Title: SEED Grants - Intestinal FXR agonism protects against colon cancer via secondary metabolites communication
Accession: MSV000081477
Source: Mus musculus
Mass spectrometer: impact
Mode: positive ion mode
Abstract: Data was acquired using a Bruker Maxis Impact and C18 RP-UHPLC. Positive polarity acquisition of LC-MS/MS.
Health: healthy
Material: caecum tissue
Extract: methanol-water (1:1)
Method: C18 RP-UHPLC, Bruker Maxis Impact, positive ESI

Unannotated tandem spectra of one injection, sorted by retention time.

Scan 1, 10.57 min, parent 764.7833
{"masses": [117.0925, 175.1337, 233.1764, 431.2780, 467.3108, 496.3343, 525.3492, 547.3613, 554.3708, 563.3784, 576.3824, 583.3890, 612.4153, 641.4392, 670.4493, 679.4594, 737.4951, 764.7728],
 "heights": [46, 33, 32, 31, 29, 50, 37, 31, 28, 34, 32, 32, 31, 32, 30, 31, 28, 100]}

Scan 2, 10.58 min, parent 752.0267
{"masses": [175.1332, 233.1753, 409.2664, 438.2881, 447.2943, 467.3076, 496.3281, 505.3351, 525.3510, 554.3718, 563.3764, 583.3932, 612.4122, 612.9151, 621.4179, 641.4329, 679.4588, 737.5018],
 "heights": [60, 58, 68, 86, 100, 80, 71, 88, 71, 79, 58, 71, 77, 57, 76, 61, 64, 75]}

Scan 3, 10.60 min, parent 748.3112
{"masses": [117.0922, 175.1332, 233.1751, 389.2507, 409.2675, 438.2872, 447.2917, 467.3088, 496.3283, 505.3352, 525.3514, 554.3718, 563.3771, 583.3923, 621.4203, 641.4312, 679.4614, 737.5032],
 "heights": [50, 100, 73, 46, 45, 57, 83, 46, 55, 70, 55, 45, 59, 41, 57, 35, 61, 72]}

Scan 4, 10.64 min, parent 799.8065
{"masses": [115.0789, 117.0913, 157.1212, 175.1323, 215.1449, 233.1759, 389.2500, 447.2949, 505.3329, 562.3788, 563.3776, 583.3896, 620.9113, 621.4240, 679.4603, 737.4969, 738.4977, 795.5420],
 "heights": [65, 79, 38, 100, 47, 89, 38, 46, 61, 38, 40, 39, 43, 44, 45, 64, 38, 58]}

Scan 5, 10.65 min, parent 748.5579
{"masses": [117.0914, 175.1331, 233.1757, 389.2538, 409.2665, 438.2876, 447.2935, 467.3085, 496.3290, 505.3354, 525.3515, 525.8522, 554.3710, 563.3762, 583.3923, 621.4197, 679.4622, 737.5026],
 "heights": [57, 92, 70, 65, 54, 64, 100, 60, 76, 100, 69, 59, 67, 100, 70, 80, 89, 88]}

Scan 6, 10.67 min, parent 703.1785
{"masses": [115.0729, 117.0917, 291.2212, 331.2111, 371.2424, 389.2446, 390.2490, 438.2879, 447.2941, 467.3140, 505.3330, 506.3487, 563.3829, 621.4167, 679.4534, 680.4681, 701.0726, 701.4718],
 "heights": [31, 33, 31, 40, 43, 32, 30, 57, 79, 48, 83, 30, 100, 50, 82, 47, 37, 33]}

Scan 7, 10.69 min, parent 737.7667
{"masses": [115.0763, 117.0911, 175.1346, 233.1763, 371.2437, 409.7675, 447.2905, 467.3083, 468.3049, 496.3242, 505.3352, 525.3537, 554.3671, 563.3753, 583.8883, 612.4099, 679.4606, 699.4783],
 "heights": [33, 35, 100, 34, 32, 30, 42, 46, 30, 36, 44, 79, 31, 35, 31, 31, 67, 30]}

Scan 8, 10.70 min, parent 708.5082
{"masses": [439.2081, 467.8088, 495.2663, 495.3257, 496.2696, 497.2704, 551.3275, 552.3301, 583.3957, 607.3890, 608.4000, 609.3959, 663.4516, 664.4471, 665.4463, 706.1611, 706.4837, 706.8057],
 "heights": [15, 9, 54, 5, 24, 9, 100, 28, 5, 85, 19, 6, 48, 30, 5, 18, 51, 19]}

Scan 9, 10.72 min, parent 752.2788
{"masses": [175.1332, 380.2451, 409.2661, 438.2871, 447.2938, 467.3098, 496.3288, 505.3354, 525.3502, 554.3716, 563.3777, 583.3920, 583.8936, 612.4127, 621.4199, 641.4340, 679.4603, 737.5009],
 "heights": [64, 57, 71, 100, 87, 95, 89, 83, 93, 87, 57, 78, 59, 75, 61, 63, 66, 92]}

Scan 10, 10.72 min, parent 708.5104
{"masses": [439.2061, 440.2047, 495.2661, 496.2684, 496.3229, 551.3278, 552.3351, 553.3269, 607.3904, 608.3953, 609.3948, 663.4530, 664.4590, 665.4286, 665.4680, 706.1530, 706.4860, 706.8194],
 "heights": [23, 4, 89, 39, 4, 100, 31, 4, 85, 42, 7, 53, 26, 4, 7, 18, 20, 22]}

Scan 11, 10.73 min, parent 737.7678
{"masses": [117.0914, 175.1325, 233.1737, 331.2085, 447.3044, 467.3066, 467.8087, 496.3329, 505.3375, 525.3496, 554.3720, 554.8775, 563.3774, 583.3841, 612.4130, 621.4176, 679.4539, 699.4810],
 "heights": [69, 56, 70, 52, 100, 64, 50, 56, 78, 93, 91, 59, 71, 60, 70, 80, 55, 60]}

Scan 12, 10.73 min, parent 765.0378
{"masses": [101.0716, 175.1323, 233.1754, 409.2650, 431.2827, 438.2903, 445.2798, 467.3118, 496.3333, 505.3387, 525.3602, 563.3830, 621.4173, 634.4208, 679.4611, 728.5043, 737.5016, 738.5096],
 "heights": [49, 66, 63, 55, 51, 100, 60, 66, 48, 73, 56, 53, 63, 53, 74, 49, 63, 50]}

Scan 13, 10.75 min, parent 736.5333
{"masses": [115.0784, 117.0911, 157.1203, 233.1738, 389.2495, 438.2964, 438.7927, 467.3131, 496.3312, 505.3362, 525.3583, 554.3800, 554.8682, 563.3693, 583.3787, 622.4135, 679.4590, 699.9766],
 "heights": [51, 100, 58, 75, 94, 38, 37, 86, 54, 79, 43, 76, 49, 54, 45, 48, 57, 37]}

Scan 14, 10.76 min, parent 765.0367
{"masses": [115.0755, 117.0901, 389.2535, 409.2665, 431.2802, 447.2951, 467.3033, 496.3296, 505.3368, 525.3536, 554.3774, 554.8711, 583.3864, 634.4238, 641.4316, 722.0006, 737.5009, 765.0257],
 "heights": [39, 50, 49, 32, 41, 44, 43, 44, 32, 54, 38, 41, 71, 32, 40, 32, 46, 100]}

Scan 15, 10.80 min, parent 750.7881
{"masses": [175.1334, 233.1749, 389.2518, 409.2670, 438.2874, 447.2930, 467.3083, 496.3298, 505.3343, 525.3488, 554.3715, 563.3777, 583.3914, 612.4132, 621.4196, 641.4359, 679.4618, 737.5016],
 "heights": [75, 63, 73, 71, 83, 83, 100, 98, 86, 93, 77, 74, 83, 72, 69, 75, 84, 79]}

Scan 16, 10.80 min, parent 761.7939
{"masses": [117.0924, 175.1338, 186.1231, 233.1744, 291.2196, 435.2881, 489.3238, 505.3338, 525.3516, 554.8730, 563.3745, 583.3931, 621.4208, 641.4332, 665.4438, 699.4730, 723.4791, 737.5035],
 "heights": [72, 93, 39, 100, 39, 39, 38, 39, 55, 39, 55, 45, 51, 40, 39, 38, 44, 57]}

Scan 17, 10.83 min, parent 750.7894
{"masses": [175.1337, 233.1760, 389.2512, 409.2661, 438.2879, 447.2926, 467.3092, 496.3290, 505.3357, 525.3503, 554.3714, 563.3768, 583.3907, 612.4155, 621.4183, 641.4345, 679.4616, 737.5027],
 "heights": [78, 59, 54, 78, 86, 88, 81, 86, 89, 100, 72, 65, 78, 74, 68, 60, 70, 84]}

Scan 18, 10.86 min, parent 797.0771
{"masses": [115.0765, 117.0923, 157.1220, 175.1349, 233.1737, 389.2492, 467.3144, 563.3755, 621.4147, 641.4297, 679.4600, 737.4987, 753.0264, 753.2642, 753.5184, 753.7672, 754.0182, 795.5400],
 "heights": [28, 37, 29, 38, 28, 21, 22, 25, 25, 23, 20, 26, 34, 100, 84, 32, 51, 27]}

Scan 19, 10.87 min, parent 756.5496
{"masses": [117.0906, 175.1319, 186.1237, 233.1766, 389.2520, 447.2945, 467.3109, 496.3217, 496.8306, 612.4116, 737.4995, 753.0155, 753.2657, 753.5169, 753.7649, 754.0184, 754.2695, 754.5168],
 "heights": [5, 10, 5, 5, 4, 6, 4, 5, 4, 5, 5, 31, 57, 100, 69, 26, 17, 8]}

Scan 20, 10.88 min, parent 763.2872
{"masses": [115.0758, 117.0922, 157.1229, 175.1333, 233.1737, 389.2505, 409.2683, 447.2905, 467.3070, 496.3300, 505.3341, 525.3528, 576.3881, 605.4036, 621.4229, 641.4362, 663.4484, 737.5061],
 "heights": [56, 74, 48, 100, 70, 55, 47, 72, 43, 57, 94, 48, 46, 65, 47, 49, 45, 65]}

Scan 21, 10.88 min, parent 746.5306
{"masses": [115.0749, 117.0918, 157.1221, 175.1336, 233.1739, 291.2176, 389.2507, 438.2865, 447.2934, 496.3272, 505.3343, 525.3518, 554.3721, 563.3762, 621.4178, 679.4608, 680.4665, 737.5003],
 "heights": [24, 62, 30, 75, 100, 45, 49, 26, 66, 37, 66, 33, 25, 77, 56, 72, 23, 55]}

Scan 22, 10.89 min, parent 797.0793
{"masses": [99.0819, 117.0925, 157.1236, 175.1322, 233.1772, 429.2817, 446.2916, 487.3203, 505.3361, 563.3795, 583.4006, 621.4232, 678.4507, 753.0238, 753.2644, 753.5143, 753.7648, 795.5359],
 "heights": [27, 37, 24, 55, 50, 26, 30, 24, 30, 29, 24, 31, 25, 23, 100, 94, 48, 29]}

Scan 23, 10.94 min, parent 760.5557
{"masses": [117.0920, 157.1224, 175.1327, 186.1225, 233.1731, 313.2000, 438.2916, 447.2957, 489.3203, 496.3322, 505.3365, 549.3607, 554.3725, 583.3896, 607.4103, 641.4352, 679.4586, 737.5081],
 "heights": [48, 46, 93, 43, 100, 36, 43, 62, 39, 37, 50, 41, 44, 46, 36, 49, 55, 50]}

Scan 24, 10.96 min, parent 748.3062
{"masses": [117.0913, 175.1322, 233.1749, 389.2529, 409.2669, 438.2871, 447.2921, 467.3107, 496.3302, 505.3362, 525.3509, 554.3705, 563.3768, 583.3892, 612.4130, 621.4194, 679.4604, 737.5007],
 "heights": [81, 99, 99, 56, 51, 56, 99, 56, 72, 88, 70, 79, 85, 48, 53, 83, 85, 100]}

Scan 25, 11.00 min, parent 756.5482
{"masses": [115.0747, 175.1332, 186.1191, 233.1764, 389.2461, 505.3371, 641.4384, 670.9584, 671.4487, 679.4554, 753.0142, 753.2664, 753.5172, 753.7656, 754.0167, 754.2679, 754.5109, 754.7673],
 "heights": [4, 4, 4, 5, 6, 5, 4, 4, 4, 5, 39, 74, 100, 69, 31, 18, 7, 5]}

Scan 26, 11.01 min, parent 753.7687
{"masses": [409.2669, 438.2875, 447.2933, 467.3083, 496.3313, 505.3351, 525.3511, 525.8545, 554.3710, 554.8724, 583.3934, 583.8929, 612.4136, 641.4334, 670.4545, 679.4597, 737.5021, 753.7685],
 "heights": [69, 64, 77, 80, 75, 61, 100, 55, 81, 61, 62, 56, 74, 77, 62, 59, 71, 84]}

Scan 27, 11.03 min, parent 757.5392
{"masses": [117.0907, 175.1329, 233.1728, 467.3041, 505.3374, 525.8482, 563.3677, 583.8961, 612.4185, 679.4697, 680.4653, 699.4687, 738.5090, 753.5209, 753.7683, 754.0148, 754.2706, 754.5096],
 "heights": [19, 29, 28, 12, 17, 13, 15, 14, 16, 13, 13, 14, 18, 20, 100, 69, 32, 18]}

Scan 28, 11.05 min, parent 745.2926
{"masses": [99.0823, 117.0909, 157.1237, 175.1330, 233.1758, 291.2166, 389.2498, 409.2664, 447.2945, 467.8153, 505.3356, 525.3586, 525.8536, 554.3766, 563.3765, 621.4219, 679.4606, 737.5038],
 "heights": [22, 100, 29, 67, 69, 32, 35, 21, 42, 18, 64, 21, 23, 25, 29, 46, 57, 25]}

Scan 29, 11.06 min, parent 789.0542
{"masses": [117.0906, 157.1214, 175.1329, 186.1274, 233.1749, 389.2473, 409.2686, 438.2862, 447.2902, 467.3043, 496.3322, 505.3369, 554.3780, 563.3771, 583.3930, 621.4193, 679.4537, 737.5084],
 "heights": [35, 45, 100, 34, 51, 30, 33, 30, 34, 39, 34, 30, 27, 30, 34, 26, 28, 26]}

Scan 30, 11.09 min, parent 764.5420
{"masses": [115.0752, 117.0902, 175.1324, 233.1762, 389.2486, 438.2880, 447.2929, 467.3044, 505.3354, 525.3480, 563.3757, 583.3953, 612.4118, 621.4185, 679.4578, 737.4916, 738.5000, 753.5226],
 "heights": [57, 55, 77, 100, 57, 47, 46, 60, 75, 49, 52, 60, 63, 53, 58, 63, 47, 71]}

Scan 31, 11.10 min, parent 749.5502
{"masses": [117.0915, 175.1330, 233.1740, 409.2661, 438.2874, 447.2906, 467.3073, 496.3286, 505.3358, 525.3491, 554.3715, 563.3769, 583.3911, 612.4131, 621.4191, 641.4323, 679.4613, 737.5038],
 "heights": [83, 89, 80, 73, 82, 88, 87, 81, 94, 77, 62, 76, 67, 82, 75, 67, 77, 100]}

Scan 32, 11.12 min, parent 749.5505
{"masses": [117.0913, 175.1328, 233.1746, 389.2504, 409.2672, 438.2891, 447.2927, 467.3091, 496.3279, 505.3350, 525.3488, 554.3712, 563.3771, 583.3896, 612.4133, 621.4194, 679.4625, 737.5026],
 "heights": [76, 90, 72, 55, 66, 76, 100, 83, 82, 93, 89, 73, 83, 79, 69, 84, 74, 89]}

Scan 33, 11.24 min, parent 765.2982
{"masses": [117.0922, 175.1322, 233.1736, 389.2460, 438.2859, 438.7927, 447.2899, 467.3096, 496.3305, 496.8310, 505.3335, 554.8754, 563.3724, 612.4168, 621.4152, 679.4619, 699.4765, 737.4974],
 "heights": [53, 87, 68, 72, 56, 67, 86, 51, 87, 52, 86, 61, 63, 78, 100, 66, 52, 71]}

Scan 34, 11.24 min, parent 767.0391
{"masses": [117.0909, 233.1747, 438.2841, 447.2952, 467.3042, 496.8312, 505.3294, 554.3710, 563.3730, 583.3895, 612.4063, 621.4130, 641.4302, 737.5029, 753.0136, 753.2656, 764.2726, 764.5220],
 "heights": [88, 70, 42, 83, 42, 47, 78, 49, 50, 52, 60, 57, 47, 61, 44, 100, 49, 43]}

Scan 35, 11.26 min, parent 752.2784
{"masses": [117.0919, 175.1332, 409.2664, 438.2874, 447.2918, 467.3074, 496.3287, 505.3362, 525.3501, 554.3710, 554.8730, 563.3754, 583.3916, 612.4120, 621.4185, 641.4329, 679.4577, 737.4989],
 "heights": [59, 66, 74, 92, 83, 74, 92, 92, 100, 100, 59, 68, 72, 79, 85, 73, 77, 79]}

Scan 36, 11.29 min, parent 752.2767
{"masses": [117.0918, 233.1737, 389.2495, 409.2653, 438.2881, 447.2913, 467.3093, 467.8100, 496.3265, 505.3368, 525.3485, 554.3705, 563.3745, 583.3925, 621.4197, 641.4330, 679.4593, 737.4995],
 "heights": [74, 69, 66, 68, 80, 86, 90, 71, 83, 90, 86, 93, 78, 75, 74, 84, 88, 100]}

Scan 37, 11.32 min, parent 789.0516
{"masses": [117.0913, 175.1355, 233.1725, 291.2176, 389.2501, 438.2861, 447.2935, 453.2866, 496.3313, 503.3249, 505.3329, 554.8747, 563.3737, 583.3896, 612.4208, 621.4240, 670.9536, 728.9915],
 "heights": [100, 81, 98, 44, 49, 70, 84, 72, 63, 48, 84, 56, 48, 41, 57, 46, 44, 46]}

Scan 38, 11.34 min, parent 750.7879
{"masses": [117.0908, 175.1331, 233.1764, 389.2506, 409.2667, 447.2946, 467.3083, 496.3285, 505.3352, 525.3483, 525.8539, 554.3723, 563.3768, 583.3904, 612.4142, 621.4200, 679.4614, 737.5034],
 "heights": [65, 90, 70, 61, 69, 85, 79, 78, 100, 76, 58, 62, 76, 66, 67, 84, 80, 82]}

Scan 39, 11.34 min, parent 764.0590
{"masses": [115.0749, 117.0919, 175.1319, 215.1423, 233.1733, 291.2147, 389.2515, 438.2908, 447.2942, 467.3087, 505.3331, 525.3472, 563.3730, 583.3922, 621.4208, 679.4577, 737.5061, 738.4993],
 "heights": [48, 81, 62, 48, 99, 57, 56, 70, 75, 63, 77, 58, 72, 77, 65, 82, 100, 47]}

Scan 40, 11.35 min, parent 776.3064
{"masses": [115.0737, 117.0912, 175.1315, 186.1241, 233.1763, 389.2513, 447.2892, 491.3199, 496.3326, 518.3439, 554.3745, 583.3892, 605.4116, 607.4056, 621.4256, 665.4476, 679.4634, 737.4954],
 "heights": [38, 46, 69, 41, 100, 38, 37, 33, 47, 49, 30, 27, 31, 28, 34, 33, 41, 43]}

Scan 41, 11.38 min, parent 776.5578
{"masses": [117.0917, 157.1214, 175.1325, 215.1455, 233.1750, 291.2163, 389.2493, 438.2946, 447.2975, 467.8131, 496.3318, 505.3335, 525.3476, 549.3616, 563.3737, 621.4182, 679.4619, 737.4993],
 "heights": [80, 52, 91, 46, 92, 99, 52, 43, 53, 51, 59, 56, 63, 47, 49, 50, 46, 100]}

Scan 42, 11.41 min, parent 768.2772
{"masses": [117.0907, 233.1745, 389.2523, 438.2852, 447.2949, 467.3118, 496.3289, 505.3317, 525.3497, 554.3721, 563.3722, 583.3908, 612.4103, 641.4357, 670.4524, 679.4557, 753.2791, 768.2732],
 "heights": [53, 71, 84, 77, 100, 51, 56, 57, 92, 81, 73, 77, 80, 68, 50, 53, 69, 96]}

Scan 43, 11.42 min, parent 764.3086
{"masses": [115.0751, 117.0922, 157.1219, 175.1328, 233.1746, 389.2519, 447.2927, 467.3127, 496.3286, 505.3368, 525.3510, 554.3754, 563.3768, 612.4127, 621.4151, 670.4529, 679.4601, 737.5032],
 "heights": [40, 81, 38, 85, 74, 42, 100, 43, 55, 46, 54, 44, 66, 39, 62, 46, 64, 56]}

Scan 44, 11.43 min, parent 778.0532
{"masses": [117.0916, 175.1319, 233.1738, 371.2397, 467.3088, 496.8298, 505.3336, 525.3512, 547.3672, 554.3690, 554.8736, 583.3900, 612.4189, 621.4240, 665.4433, 679.4583, 737.5013, 738.5018],
 "heights": [68, 81, 100, 43, 37, 37, 51, 50, 52, 37, 50, 35, 40, 66, 38, 45, 35, 39]}

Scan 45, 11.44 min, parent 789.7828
{"masses": [115.0777, 117.0912, 175.1316, 233.1761, 291.2171, 389.2542, 409.2684, 429.2814, 447.2931, 467.3074, 487.3238, 505.3327, 563.3776, 583.3942, 612.4133, 613.4095, 679.4619, 789.7895],
 "heights": [46, 78, 43, 57, 62, 36, 36, 34, 52, 37, 37, 56, 44, 39, 43, 37, 37, 100]}

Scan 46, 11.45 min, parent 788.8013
{"masses": [117.0914, 157.1215, 175.1323, 233.1740, 291.2144, 389.2515, 447.2866, 467.3096, 505.3334, 535.3472, 563.3770, 583.3917, 583.9034, 621.4252, 641.9326, 651.4307, 679.4629, 737.4984],
 "heights": [72, 37, 100, 47, 32, 27, 27, 27, 33, 39, 32, 36, 28, 30, 30, 26, 32, 36]}

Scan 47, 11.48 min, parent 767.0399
{"masses": [117.0912, 175.1330, 233.1747, 380.2436, 389.2525, 438.2880, 447.2922, 467.3136, 496.3318, 505.3312, 525.3535, 554.3687, 563.3763, 583.3909, 621.4189, 679.4606, 699.4767, 737.4997],
 "heights": [100, 50, 69, 46, 60, 52, 64, 65, 76, 47, 50, 46, 81, 46, 77, 74, 46, 85]}

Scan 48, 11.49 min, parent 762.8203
{"masses": [117.0920, 175.1335, 233.1746, 244.1673, 291.2162, 389.2502, 409.2679, 447.2927, 467.3109, 505.3336, 525.3480, 554.3693, 563.3738, 583.3904, 621.4188, 641.4364, 679.4624, 737.5012],
 "heights": [50, 82, 100, 31, 31, 47, 33, 56, 31, 77, 48, 39, 59, 39, 67, 41, 63, 69]}

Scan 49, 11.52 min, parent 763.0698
{"masses": [117.0915, 175.1330, 186.1239, 233.1752, 291.2164, 389.2520, 438.2844, 447.2951, 467.3089, 496.3315, 505.3357, 525.3508, 563.3788, 621.4153, 641.4324, 679.4572, 737.4995, 738.5027],
 "heights": [75, 100, 35, 74, 41, 53, 34, 67, 36, 48, 69, 64, 60, 45, 38, 57, 63, 35]}

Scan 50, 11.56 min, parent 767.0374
{"masses": [117.0929, 175.1333, 233.1752, 389.2497, 409.2656, 447.2936, 467.3092, 496.3282, 505.3373, 525.3521, 554.3698, 563.3763, 583.3937, 583.8964, 612.4111, 621.4156, 679.4623, 737.5013],
 "heights": [66, 64, 58, 66, 50, 100, 69, 65, 79, 82, 75, 75, 65, 53, 52, 78, 71, 75]}

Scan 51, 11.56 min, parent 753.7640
{"masses": [175.1338, 233.1751, 389.2498, 409.2660, 438.2884, 447.2938, 467.3058, 496.3293, 505.3340, 525.3525, 563.3755, 612.4118, 621.4159, 641.4342, 641.9362, 679.4613, 737.5072, 753.7678],
 "heights": [49, 56, 53, 63, 73, 74, 62, 73, 50, 100, 60, 81, 59, 58, 52, 51, 60, 99]}

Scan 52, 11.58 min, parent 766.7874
{"masses": [117.0914, 175.1320, 186.1238, 233.1756, 389.2500, 447.2925, 467.3079, 467.8107, 496.3295, 505.3362, 525.3514, 554.3688, 563.3785, 583.3913, 583.8923, 621.4174, 679.4606, 737.5035],
 "heights": [82, 81, 64, 72, 65, 100, 80, 61, 62, 100, 81, 50, 89, 76, 51, 85, 82, 90]}

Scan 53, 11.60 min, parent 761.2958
{"masses": [99.0814, 115.0740, 117.0908, 157.1239, 175.1329, 233.1750, 291.2148, 389.2498, 447.2960, 467.3063, 505.3364, 525.3499, 563.3801, 621.4169, 679.4616, 680.4581, 737.4990, 738.5144],
 "heights": [21, 25, 81, 33, 100, 92, 30, 48, 63, 31, 59, 21, 54, 47, 62, 25, 53, 20]}

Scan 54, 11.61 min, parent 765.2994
{"masses": [117.0920, 175.1331, 233.1743, 389.2504, 438.2873, 447.2915, 467.3091, 496.3282, 505.3356, 525.3513, 554.3722, 563.3766, 583.3934, 612.4120, 621.4170, 641.4323, 679.4607, 737.5009],
 "heights": [95, 91, 98, 57, 55, 100, 72, 78, 96, 81, 58, 89, 77, 65, 94, 56, 77, 88]}

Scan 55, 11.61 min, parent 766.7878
{"masses": [117.0911, 175.1318, 233.1742, 409.2669, 438.2874, 447.2918, 467.3083, 496.3300, 505.3348, 525.3526, 554.3695, 563.3765, 583.3921, 612.4106, 621.4196, 641.4363, 679.4666, 737.5016],
 "heights": [56, 80, 65, 59, 65, 100, 77, 67, 79, 78, 82, 77, 62, 55, 94, 54, 75, 91]}

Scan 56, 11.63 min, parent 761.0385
{"masses": [115.0769, 117.0914, 175.1335, 233.1743, 291.2156, 389.2502, 447.2923, 467.3105, 505.3369, 525.3463, 554.3673, 563.3763, 564.3875, 621.4172, 679.4631, 680.4570, 737.5004, 738.5119],
 "heights": [25, 100, 77, 95, 47, 40, 83, 29, 70, 25, 24, 77, 23, 76, 59, 23, 48, 27]}

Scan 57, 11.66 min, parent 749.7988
{"masses": [117.0925, 157.1216, 175.1332, 233.1750, 291.2182, 389.2526, 409.2656, 438.2869, 447.2935, 467.3072, 505.3340, 554.3699, 563.3760, 583.3928, 621.4192, 670.4548, 679.4613, 737.5014],
 "heights": [95, 40, 100, 71, 38, 45, 48, 55, 80, 66, 77, 46, 54, 39, 51, 41, 62, 81]}

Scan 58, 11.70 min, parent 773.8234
{"masses": [117.0912, 157.1235, 175.1327, 233.1732, 291.2182, 447.2895, 491.3157, 505.3291, 525.3490, 554.3680, 563.3707, 607.4019, 621.4141, 663.4469, 679.4601, 692.4747, 723.4727, 737.5005],
 "heights": [52, 32, 100, 85, 26, 42, 21, 28, 27, 35, 31, 24, 32, 20, 38, 22, 24, 19]}

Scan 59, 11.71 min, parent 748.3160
{"masses": [115.0762, 117.0914, 175.1317, 233.1733, 291.2172, 389.2488, 447.2906, 467.3109, 467.8058, 496.3293, 505.3304, 554.3733, 554.8726, 563.3741, 621.4166, 670.4527, 679.4573, 737.5026],
 "heights": [39, 83, 61, 100, 48, 44, 90, 36, 36, 54, 85, 40, 43, 75, 93, 49, 71, 46]}

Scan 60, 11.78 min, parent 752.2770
{"masses": [117.0911, 157.1238, 175.1346, 233.1724, 409.2645, 438.2866, 447.2939, 467.3094, 493.3316, 496.3262, 505.3352, 554.3697, 554.8686, 563.3776, 612.4139, 621.4186, 679.4608, 737.4993],
 "heights": [97, 53, 75, 55, 73, 61, 100, 51, 51, 55, 90, 76, 64, 81, 60, 96, 99, 97]}

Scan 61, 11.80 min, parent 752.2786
{"masses": [117.0925, 175.1335, 233.1764, 380.2475, 389.2491, 409.2626, 447.2945, 467.3056, 496.3224, 525.3508, 554.3733, 583.3969, 612.4102, 621.4177, 641.9382, 679.4584, 680.4678, 737.5013],
 "heights": [48, 58, 67, 41, 61, 41, 100, 47, 47, 54, 78, 41, 55, 85, 43, 56, 40, 65]}

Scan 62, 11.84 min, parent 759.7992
{"masses": [115.0762, 117.0911, 157.1217, 175.1335, 233.1744, 255.1608, 291.2173, 371.2416, 389.2527, 447.2957, 505.3349, 554.8681, 563.3801, 564.3778, 621.4223, 679.4581, 681.4681, 737.5034],
 "heights": [18, 44, 15, 36, 100, 9, 20, 9, 14, 22, 25, 8, 33, 11, 25, 31, 8, 29]}

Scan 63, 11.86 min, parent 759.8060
{"masses": [115.0783, 117.0921, 175.1329, 233.1751, 234.1779, 291.2151, 380.2496, 389.2517, 447.2952, 505.3323, 525.3488, 554.3698, 563.3713, 564.3868, 612.4097, 621.4095, 679.4499, 737.5034],
 "heights": [19, 68, 64, 100, 19, 25, 26, 51, 46, 36, 16, 19, 50, 18, 17, 49, 51, 32]}

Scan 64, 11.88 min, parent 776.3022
{"masses": [117.0909, 175.1329, 215.1439, 233.1737, 375.2316, 438.2870, 447.2895, 460.3004, 491.3183, 505.3307, 547.3636, 563.3757, 605.4067, 607.3973, 621.4178, 679.4609, 723.4894, 737.4973],
 "heights": [100, 97, 44, 78, 32, 36, 40, 35, 49, 37, 49, 62, 40, 32, 37, 47, 32, 33]}

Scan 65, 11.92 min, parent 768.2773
{"masses": [389.2518, 409.2641, 438.2877, 447.2929, 467.3084, 496.3266, 505.3342, 525.3480, 554.3701, 563.3782, 583.3904, 583.8938, 612.4108, 641.4320, 670.4527, 679.4591, 737.4998, 768.2761],
 "heights": [56, 74, 67, 61, 79, 90, 65, 77, 83, 55, 66, 61, 65, 69, 57, 56, 67, 100]}

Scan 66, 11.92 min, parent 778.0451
{"masses": [117.0903, 175.1324, 233.1747, 371.2429, 438.2820, 447.2949, 467.3049, 496.3333, 505.3377, 525.3495, 554.3677, 583.3903, 605.4085, 621.4258, 670.4507, 679.4580, 723.4794, 737.5031],
 "heights": [46, 100, 48, 35, 35, 59, 52, 51, 46, 47, 30, 33, 37, 31, 46, 44, 37, 59]}

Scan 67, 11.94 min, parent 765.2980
{"masses": [117.0920, 175.1324, 233.1749, 389.2507, 409.2643, 438.2859, 447.2923, 467.3085, 496.3288, 505.3343, 525.3485, 554.3723, 563.3758, 583.3889, 621.4169, 641.4331, 679.4589, 737.5015],
 "heights": [80, 100, 80, 71, 69, 67, 93, 87, 100, 86, 88, 79, 84, 96, 82, 76, 87, 82]}

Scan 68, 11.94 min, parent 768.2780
{"masses": [409.2645, 438.2876, 447.2923, 467.3087, 496.3297, 505.3346, 525.3490, 554.3692, 554.8713, 563.3769, 583.3893, 612.4116, 621.4167, 641.4313, 670.4543, 679.4590, 737.5008, 768.2744],
 "heights": [80, 83, 83, 88, 80, 80, 90, 86, 66, 68, 100, 88, 81, 68, 67, 77, 97, 92]}

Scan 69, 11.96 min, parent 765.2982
{"masses": [117.0915, 175.1329, 186.1233, 233.1757, 409.2672, 438.2867, 447.2921, 467.3088, 496.3291, 505.3341, 525.3486, 554.3701, 563.3781, 583.3890, 612.4131, 621.4183, 679.4597, 737.5007],
 "heights": [98, 88, 61, 74, 66, 81, 100, 81, 95, 81, 90, 77, 79, 63, 65, 80, 68, 86]}

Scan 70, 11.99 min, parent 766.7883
{"masses": [175.1332, 409.2658, 438.2859, 447.2917, 467.3092, 496.3284, 496.8303, 505.3334, 525.3501, 554.3708, 563.3743, 583.3916, 612.4135, 621.4200, 641.4324, 670.4513, 679.4601, 737.5004],
 "heights": [67, 80, 76, 70, 81, 81, 60, 93, 84, 100, 77, 81, 84, 70, 72, 70, 86, 77]}

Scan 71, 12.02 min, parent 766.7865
{"masses": [389.2492, 409.2656, 438.2878, 447.2937, 467.3081, 496.3294, 505.3358, 525.3497, 554.3711, 563.3773, 583.3919, 583.8935, 612.4117, 612.9138, 621.4194, 641.4345, 679.4575, 737.5015],
 "heights": [63, 72, 92, 91, 89, 100, 72, 93, 97, 69, 88, 65, 72, 62, 61, 70, 69, 62]}

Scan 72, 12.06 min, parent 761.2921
{"masses": [115.0769, 117.0921, 157.1218, 175.1346, 233.1745, 389.2512, 447.2929, 467.3138, 496.3253, 505.3363, 525.3519, 554.3709, 563.3741, 612.4116, 621.4188, 641.4327, 679.4611, 737.5033],
 "heights": [67, 72, 46, 90, 82, 63, 78, 45, 44, 93, 45, 59, 73, 43, 100, 46, 66, 91]}

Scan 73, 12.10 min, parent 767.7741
{"masses": [409.2632, 435.2863, 438.2861, 467.3066, 496.3276, 525.3480, 525.8511, 554.3699, 554.8727, 583.3884, 612.4127, 612.9107, 641.4335, 641.9341, 670.4540, 670.9565, 699.4771, 767.7749],
 "heights": [7, 5, 6, 7, 9, 7, 5, 10, 5, 6, 8, 5, 7, 7, 6, 4, 6, 100]}

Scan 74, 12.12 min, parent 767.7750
{"masses": [158.9634, 226.9523, 362.9235, 409.2643, 438.2868, 467.3073, 496.3310, 525.3484, 554.3711, 583.3939, 583.8945, 612.4105, 612.9163, 641.4345, 670.4520, 699.4784, 728.4941, 767.7747],
 "heights": [4, 11, 3, 5, 4, 3, 5, 4, 5, 6, 4, 4, 4, 4, 4, 4, 3, 100]}
